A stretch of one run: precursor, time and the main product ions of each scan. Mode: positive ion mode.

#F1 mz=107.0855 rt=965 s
	53.0390 0.05
	65.0388 0.26
	67.0543 0.04
	79.0542 0.23
	91.0543 1.00
	92.0620 0.03
	105.0699 0.22
	107.0856 0.33

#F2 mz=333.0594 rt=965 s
	53.0390 0.08
	55.0294 0.04
	81.0335 0.46
	82.0400 0.04
	94.0400 0.05
	110.0350 0.13
	119.0353 0.10
	137.0459 1.00

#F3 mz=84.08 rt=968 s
	53.0026 0.73
	53.9978 0.03
	56.0498 0.85
	59.0495 0.04
	84.0808 1.00

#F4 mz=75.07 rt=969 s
	57.0451 0.18
	58.0421 0.34
	58.0484 1.00
	75.0684 0.16

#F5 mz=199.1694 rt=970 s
	53.0026 0.12
	55.0546 0.16
	57.0702 0.02
	69.0700 1.00
	71.0492 0.03
	83.0855 0.03
	111.1169 0.30

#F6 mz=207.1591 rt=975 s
	53.0026 0.06
	55.0546 0.26
	57.0702 0.55
	73.0648 0.02
	83.0855 0.09
	89.0597 1.00
	101.0961 0.09
	105.0700 0.02
	107.0701 0.05
	133.0860 0.06

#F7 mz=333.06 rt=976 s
	53.0390 0.08
	55.0294 0.03
	81.0336 0.47
	82.0400 0.03
	94.0401 0.06
	110.0350 0.14
	119.0353 0.08
	137.0459 1.00

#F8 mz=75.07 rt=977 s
	57.0451 0.17
	58.0421 0.33
	58.0484 1.00
	75.0684 0.15

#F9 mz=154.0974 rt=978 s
	68.0496 0.11
	83.0604 0.05
	95.0604 1.00
	112.0870 0.13
	136.0870 0.05
	154.0976 0.08

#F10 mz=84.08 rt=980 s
	53.0026 0.72
	53.9978 0.03
	56.0499 0.92
	59.0494 0.03
	84.0808 1.00

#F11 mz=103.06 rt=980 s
	56.0498 0.35
	57.0532 1.00
	61.0399 0.03

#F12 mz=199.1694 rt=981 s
	53.0026 0.12
	55.0546 0.18
	57.0702 0.02
	69.0700 1.00
	71.0492 0.02
	83.0856 0.03
	111.1169 0.33

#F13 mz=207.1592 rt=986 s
	53.0025 0.07
	55.0546 0.26
	57.0702 0.54
	59.0494 0.02
	73.0648 0.06
	83.0854 0.07
	89.0597 1.00
	101.0962 0.12
	107.0703 0.07
	130.0863 0.05
	133.0858 0.05
	151.0968 0.03

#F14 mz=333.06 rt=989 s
	53.0390 0.07
	55.0295 0.05
	81.0336 0.45
	82.0400 0.04
	94.0400 0.06
	110.0350 0.15
	119.0354 0.09
	137.0459 1.00

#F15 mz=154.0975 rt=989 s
	68.0496 0.10
	83.0604 0.06
	95.0604 1.00
	112.0870 0.14
	136.0870 0.05
	154.0976 0.08

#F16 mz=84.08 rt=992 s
	53.0026 0.73
	53.9978 0.03
	56.0499 0.92
	74.0964 0.02
	84.0809 1.00

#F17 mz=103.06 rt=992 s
	56.0499 0.34
	57.0532 1.00
	61.0399 0.03

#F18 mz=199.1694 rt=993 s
	53.0026 0.12
	55.0546 0.20
	57.0702 0.03
	69.0700 1.00
	71.0492 0.02
	83.0855 0.04
	111.1169 0.29

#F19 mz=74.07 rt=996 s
	57.0451 1.00
	74.0713 0.31

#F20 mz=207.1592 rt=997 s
	53.0025 0.06
	55.0546 0.29
	57.0702 0.59
	59.0494 0.02
	73.0648 0.05
	83.0855 0.07
	89.0597 1.00
	101.0961 0.11
	107.0703 0.08
	130.0861 0.03
	133.0859 0.09

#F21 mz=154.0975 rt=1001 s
	68.0496 0.11
	83.0604 0.06
	95.0604 1.00
	112.0869 0.14
	136.0870 0.05
	154.0975 0.09

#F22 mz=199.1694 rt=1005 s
	53.0026 0.13
	55.0546 0.20
	69.0700 1.00
	71.0492 0.03
	83.0855 0.04
	111.1169 0.33

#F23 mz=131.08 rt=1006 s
	55.9347 0.03
	56.9651 0.07
	57.9351 0.20
	72.9372 0.11
	90.0551 1.00
	90.9477 0.09
	102.9563 0.05
	108.9584 0.06
	113.9638 0.17
	115.9641 0.32
	116.9720 0.17

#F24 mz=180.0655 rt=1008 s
	51.0233 0.05
	53.0389 0.29
	56.9651 0.10
	77.0385 0.03
	81.0334 0.03
	88.0392 0.03
	95.0491 0.10
	105.0335 1.00
	152.0621 0.03

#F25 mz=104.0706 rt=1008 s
	53.0026 0.03
	68.0496 0.04
	69.0337 0.56
	86.0601 0.23
	87.0441 1.00
	104.0707 0.04

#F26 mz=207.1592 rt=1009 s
	53.0025 0.07
	55.0546 0.29
	57.0702 0.59
	83.0856 0.08
	89.0598 1.00
	101.0962 0.12
	107.0704 0.05
	130.0862 0.05
	133.0861 0.07

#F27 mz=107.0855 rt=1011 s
	53.0389 0.04
	65.0387 0.31
	67.0543 0.03
	79.0542 0.26
	91.0542 1.00
	105.0699 0.21
	107.0855 0.31

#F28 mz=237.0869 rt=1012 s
	53.0389 0.15
	80.0495 0.28
	92.0495 0.24
	93.0574 0.24
	108.0444 0.53
	120.0444 0.25
	121.0523 0.17
	148.0392 0.46
	149.0472 0.69
	164.0708 0.16
	192.0656 0.22
	208.0606 0.49
	220.0605 1.00
	223.0484 0.23

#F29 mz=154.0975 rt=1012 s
	68.0496 0.11
	83.0604 0.05
	95.0604 1.00
	112.0870 0.14
	136.0870 0.05
	154.0976 0.09

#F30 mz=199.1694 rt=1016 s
	53.0026 0.12
	55.0546 0.19
	57.0702 0.02
	67.0544 0.02
	69.0700 1.00
	71.0492 0.03
	83.0855 0.04
	111.1169 0.30

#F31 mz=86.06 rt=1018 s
	53.0026 0.10
	68.0496 0.05
	69.0336 1.00
	69.0700 0.07
	86.0601 0.31

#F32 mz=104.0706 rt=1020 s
	53.0026 0.03
	68.0496 0.03
	69.0336 0.59
	86.0601 0.25
	87.0441 1.00
	104.0706 0.03

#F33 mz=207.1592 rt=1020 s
	53.0025 0.08
	55.0546 0.32
	57.0702 0.67
	73.0648 0.05
	83.0855 0.08
	87.0440 0.04
	89.0597 1.00
	101.0962 0.12
	107.0703 0.08
	130.0866 0.04
	133.0860 0.08
	151.0967 0.05

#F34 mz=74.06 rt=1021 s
	56.0498 0.68
	57.0451 1.00
	74.0601 0.43

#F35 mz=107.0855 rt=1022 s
	53.0390 0.05
	65.0388 0.28
	67.0544 0.04
	79.0543 0.22
	91.0543 1.00
	92.0621 0.03
	105.0700 0.20
	107.0856 0.31

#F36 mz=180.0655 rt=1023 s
	51.0234 0.04
	53.0390 0.32
	55.0182 0.03
	56.9652 0.12
	77.0386 0.03
	81.0335 0.03
	95.0493 0.07
	105.0336 1.00

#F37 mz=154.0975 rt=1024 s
	68.0496 0.10
	83.0604 0.05
	95.0604 1.00
	112.0870 0.15
	136.0870 0.05
	154.0975 0.09

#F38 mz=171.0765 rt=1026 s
	54.0342 0.03
	55.0546 0.04
	68.0496 0.07
	72.0445 0.07
	81.0448 0.05
	83.0855 0.02
	84.0445 0.04
	95.0604 0.44
	96.0682 1.00
	97.0761 0.22
	125.0710 0.40
	171.0765 0.50

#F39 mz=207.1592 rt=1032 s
	53.0026 0.07
	55.0546 0.29
	57.0702 0.65
	83.0855 0.07
	89.0598 1.00
	101.0962 0.14
	107.0704 0.08
	130.0865 0.03
	133.0859 0.09
	151.0964 0.02

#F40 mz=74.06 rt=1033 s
	56.0498 1.00
	57.0451 0.24
	74.0601 0.30

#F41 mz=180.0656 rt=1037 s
	51.0234 0.05
	53.0390 0.31
	56.9651 0.12
	77.0385 0.02
	81.0335 0.03
	95.0491 0.08
	105.0336 1.00

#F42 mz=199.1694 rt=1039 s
	53.0026 0.12
	55.0546 0.19
	57.0703 0.03
	69.0700 1.00
	71.0493 0.03
	83.0855 0.04
	111.1169 0.30

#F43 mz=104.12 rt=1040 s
	58.0655 0.19
	59.0733 0.04
	60.0811 1.00

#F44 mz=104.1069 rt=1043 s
	58.0655 0.11
	59.0732 0.03
	60.0811 0.56
	104.1070 1.00

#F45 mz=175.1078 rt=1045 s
	55.0182 0.22
	56.0498 0.04
	58.0655 0.28
	72.0445 0.04
	73.0285 0.25
	84.0445 0.30
	100.0394 0.05
	101.0234 0.39
	112.0394 0.15
	112.0758 0.07
	130.0500 0.08
	140.0707 0.32
	158.0814 1.00
	175.1079 0.05

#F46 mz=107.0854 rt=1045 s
	53.0390 0.05
	60.0810 0.03
	61.0844 0.03
	65.0388 0.30
	67.0544 0.04
	79.0543 0.23
	91.0543 1.00
	105.0700 0.25
	107.0856 0.34

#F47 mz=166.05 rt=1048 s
	56.0498 0.76
	73.0649 0.03
	74.0237 1.00
	74.0600 0.03
	75.0264 0.16
	96.0443 0.03
	102.0549 0.17
	103.0543 0.02
	120.0445 0.02
	120.0808 0.04
	149.0269 0.08
	166.0535 0.04

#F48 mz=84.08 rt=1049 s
	53.0026 0.79
	53.9979 0.08
	56.0499 0.77
	84.0808 1.00

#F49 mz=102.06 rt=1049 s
	53.0026 0.03
	56.0499 0.68
	56.9652 0.27
	60.0447 0.04
	61.0399 1.00
	74.0236 0.03
	74.0601 0.03

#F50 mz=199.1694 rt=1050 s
	53.0026 0.10
	55.0546 0.19
	57.0702 0.03
	69.0700 1.00
	71.0492 0.03
	83.0856 0.03
	111.1169 0.31

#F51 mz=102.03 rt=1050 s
	56.0499 0.62
	56.9651 0.23
	58.0654 0.02
	60.0447 0.05
	61.0399 1.00

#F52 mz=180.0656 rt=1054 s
	51.0234 0.05
	53.0390 0.35
	56.9651 0.17
	77.0385 0.03
	81.0335 0.04
	95.0492 0.09
	105.0336 1.00

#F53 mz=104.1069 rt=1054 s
	58.0654 0.10
	59.0733 0.03
	60.0811 0.56
	104.1070 1.00

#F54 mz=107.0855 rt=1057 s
	53.0389 0.04
	65.0387 0.34
	67.0543 0.04
	79.0542 0.25
	91.0542 1.00
	92.0620 0.03
	105.0698 0.21
	107.0855 0.36

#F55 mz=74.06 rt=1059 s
	56.0499 0.61
	57.0339 0.15
	57.0451 0.28
	57.0703 0.03
	58.0655 0.09
	59.0733 0.07
	74.0601 1.00

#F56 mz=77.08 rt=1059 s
	54.0060 0.13
	58.0655 0.02
	59.0688 1.00
	60.0528 0.03
	77.0791 0.05

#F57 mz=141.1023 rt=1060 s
	53.0390 0.04
	56.0498 1.00
	58.0654 0.06
	68.0496 0.17
	69.0336 0.04
	70.0652 0.07
	86.0600 0.50
	96.0444 0.45
	98.0601 0.09
	124.0757 0.41
	141.1023 0.04

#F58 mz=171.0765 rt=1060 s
	55.0546 0.08
	68.0496 0.06
	69.0700 0.04
	72.0444 0.14
	81.0448 0.06
	83.0854 0.03
	84.0444 0.09
	89.0710 0.06
	95.0604 0.38
	96.0682 1.00
	97.0761 0.20
	125.0710 0.41
	130.0500 0.03
	171.0765 0.53

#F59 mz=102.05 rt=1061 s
	53.0026 0.03
	56.0498 0.47
	56.9651 0.26
	60.0447 0.04
	61.0399 1.00

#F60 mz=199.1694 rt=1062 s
	53.0026 0.12
	55.0546 0.20
	57.0702 0.02
	67.0544 0.02
	69.0700 1.00
	71.0493 0.03
	83.0856 0.04
	111.1169 0.33

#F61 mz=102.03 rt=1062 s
	53.0026 0.03
	56.0498 0.46
	56.9651 0.34
	60.0447 0.04
	61.0399 1.00

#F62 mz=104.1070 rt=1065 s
	58.0655 0.10
	59.0733 0.03
	60.0811 0.59
	104.1070 1.00

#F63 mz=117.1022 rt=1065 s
	58.0655 0.30
	72.0445 0.16
	76.0757 0.04
	100.0757 1.00

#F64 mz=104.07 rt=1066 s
	58.0655 0.19
	59.0733 0.05
	60.0811 1.00

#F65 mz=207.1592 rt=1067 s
	53.0026 0.08
	55.0546 0.30
	57.0702 0.58
	83.0855 0.07
	89.0597 1.00
	101.0961 0.12
	107.0703 0.07
	130.0867 0.02
	133.0860 0.06
	151.0966 0.03

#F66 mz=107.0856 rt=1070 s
	53.0389 0.04
	65.0388 0.33
	67.0544 0.03
	79.0543 0.25
	91.0543 1.00
	105.0700 0.20
	107.0856 0.35

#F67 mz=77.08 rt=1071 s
	54.0060 0.15
	58.0655 0.02
	59.0688 1.00
	60.0528 0.05
	77.0791 0.07

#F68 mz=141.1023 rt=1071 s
	53.0390 0.04
	56.0499 1.00
	58.0655 0.06
	68.0497 0.14
	69.0336 0.05
	70.0653 0.06
	86.0601 0.51
	95.0605 0.04
	96.0445 0.43
	98.0601 0.08
	98.9842 0.04
	124.0758 0.41
	141.1024 0.03

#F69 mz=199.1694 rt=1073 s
	53.0026 0.13
	55.0546 0.18
	57.0702 0.02
	69.0700 1.00
	71.0492 0.02
	83.0855 0.03
	111.1169 0.36

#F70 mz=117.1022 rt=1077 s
	58.0655 0.22
	72.0445 0.16
	76.0758 0.03
	100.0757 1.00

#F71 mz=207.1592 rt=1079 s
	53.0025 0.06
	55.0546 0.26
	57.0702 0.64
	73.0649 0.02
	83.0855 0.08
	89.0597 1.00
	101.0963 0.09
	107.0703 0.07
	133.0861 0.03

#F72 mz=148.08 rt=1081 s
	64.9275 1.00
	123.9645 0.23
	124.9616 0.03
	124.9678 0.17

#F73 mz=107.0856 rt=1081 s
	53.0389 0.04
	55.0181 0.03
	65.0388 0.26
	67.0543 0.04
	79.0543 0.28
	91.0543 1.00
	92.0620 0.03
	95.0491 0.03
	105.0699 0.22
	107.0856 0.35

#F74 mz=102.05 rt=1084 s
	53.0027 0.02
	56.0499 0.23
	56.9651 0.20
	58.0654 0.03
	60.0447 0.03
	61.0399 1.00
	74.0237 0.02

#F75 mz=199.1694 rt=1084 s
	53.0026 0.13
	55.0546 0.20
	57.0702 0.02
	69.0699 1.00
	71.0492 0.03
	83.0855 0.02
	111.1168 0.33

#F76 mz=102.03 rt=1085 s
	53.0026 0.03
	56.0498 0.28
	56.9651 0.26
	58.0654 0.03
	60.0446 0.03
	61.0398 1.00
	74.0236 0.02

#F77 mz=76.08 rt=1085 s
	53.0026 0.10
	58.0654 1.00
	59.0494 0.06
	59.0732 0.06

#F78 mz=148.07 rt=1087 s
	64.9274 1.00
	84.0443 0.03
	123.9644 0.22
	124.9677 0.19

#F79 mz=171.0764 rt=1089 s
	54.0342 0.03
	55.0546 0.04
	60.0559 0.10
	68.0496 0.06
	72.0445 0.07
	81.0448 0.06
	84.0443 0.03
	89.0709 0.03
	95.0604 0.44
	96.0682 1.00
	97.0761 0.21
	125.0710 0.43
	128.0581 0.02
	171.0765 0.48

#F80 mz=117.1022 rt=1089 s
	58.0654 0.21
	72.0444 0.17
	76.0757 0.02
	100.0757 1.00

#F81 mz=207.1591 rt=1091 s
	53.0026 0.08
	55.0546 0.27
	57.0702 0.60
	73.0648 0.04
	81.0335 0.02
	83.0854 0.06
	89.0597 1.00
	101.0962 0.12
	107.0703 0.08
	133.0860 0.08
	151.0966 0.03

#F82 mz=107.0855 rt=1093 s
	53.0389 0.04
	65.0388 0.30
	67.0543 0.05
	79.0543 0.26
	91.0543 1.00
	92.0621 0.04
	105.0700 0.21
	107.0856 0.32

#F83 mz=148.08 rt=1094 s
	64.9274 1.00
	123.9643 0.23
	124.9677 0.18
	148.0798 0.02

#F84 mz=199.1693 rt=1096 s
	53.0026 0.12
	55.0546 0.21
	57.0702 0.02
	69.0700 1.00
	71.0492 0.03
	83.0855 0.03
	111.1169 0.30

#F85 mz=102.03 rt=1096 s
	53.0026 0.03
	56.0499 0.19
	56.9651 0.28
	60.0447 0.04
	61.0399 1.00
	74.0601 0.03

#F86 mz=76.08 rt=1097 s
	53.0026 0.08
	58.0654 1.00
	59.0494 0.04
	59.0732 0.14

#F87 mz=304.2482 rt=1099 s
	53.0026 0.12
	55.0546 0.19
	69.0700 1.00
	83.0855 0.04
	91.0542 0.08
	111.1169 0.71

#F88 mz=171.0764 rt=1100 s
	54.0342 0.02
	55.0546 0.04
	60.0559 0.02
	68.0496 0.06
	72.0444 0.09
	81.0447 0.07
	84.0444 0.04
	89.0709 0.03
	95.0604 0.40
	96.0682 1.00
	97.0760 0.19
	125.0710 0.41
	128.0580 0.02
	171.0764 0.49

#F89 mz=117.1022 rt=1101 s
	58.0654 0.23
	59.0494 0.04
	72.0444 0.20
	76.0756 0.03
	98.9841 0.02
	100.0756 1.00

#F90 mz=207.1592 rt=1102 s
	53.0026 0.08
	55.0546 0.26
	57.0702 0.58
	59.0494 0.02
	83.0855 0.06
	89.0597 1.00
	101.0962 0.14
	107.0702 0.06
	130.0860 0.03
	133.0859 0.09
	151.0966 0.02

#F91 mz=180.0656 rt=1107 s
	51.0233 0.06
	53.0390 0.34
	56.9651 0.15
	81.0334 0.04
	95.0491 0.10
	105.0335 1.00
	152.0621 0.03

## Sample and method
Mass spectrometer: Q Exactive
Run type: standard
Material: metabolite standard mixture 2 (amino acids, organic acids, sugars, lactones, carnitine, choline)
Method: MS/MS fragmentation, positive mode
Study: Glasgow Polyomics Metabolite Standards (mainly amino acid, sugar, nucleotide, and TCA cycle metabolism) measured with pHILIC and HILIC gradients
Accession: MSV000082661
